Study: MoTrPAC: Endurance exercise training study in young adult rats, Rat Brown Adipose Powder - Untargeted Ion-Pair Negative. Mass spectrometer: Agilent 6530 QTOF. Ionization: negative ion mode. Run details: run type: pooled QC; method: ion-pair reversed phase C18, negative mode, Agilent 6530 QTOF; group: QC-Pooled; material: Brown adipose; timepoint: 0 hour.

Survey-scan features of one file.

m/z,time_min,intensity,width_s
656.950,2.58,3.2e3,15
720.975,2.58,2.6e3,9
518.951,2.58,2.5e3,24
480.985,2.60,7.9e3,18
545.015,2.60,3.9e3,13
396.876,2.60,2.4e3,19
720.963,2.60,2.4e3,12
436.949,2.60,2.1e3,25
381.009,2.61,1.1e4,20
374.993,2.61,8.2e3,20
474.968,2.61,8.2e3,17
316.979,2.61,6.5e3,29
538.999,2.61,6.1e3,15
422.998,2.61,5.8e3,18
498.983,2.61,4.6e3,19
580.985,2.61,4.1e3,14
378.905,2.61,3.2e3,17
492.951,2.61,3.1e3,11
387.027,2.61,2.9e3,17
592.937,2.61,2.9e3,16
494.935,2.61,2.2e3,8
398.982,2.63,8.4e3,22
556.971,2.63,8.0e3,17
416.978,2.63,4.3e3,19
296.900,2.63,3.6e3,12
400.978,2.63,3.0e3,24
650.930,2.63,2.8e3,13
429.949,2.63,2.7e3,20
472.867,2.63,2.6e3,19
334.977,2.63,2.5e3,20
440.968,2.63,2.3e3,27
662.986,2.63,2.3e3,9
456.996,2.65,6.0e3,19
574.949,2.65,4.0e3,18
505.001,2.65,3.8e3,12
532.925,2.65,3.0e3,18
616.927,2.65,2.7e3,16
550.891,2.65,2.2e3,21
516.955,2.66,5.7e3,19
562.984,2.66,3.6e3,11
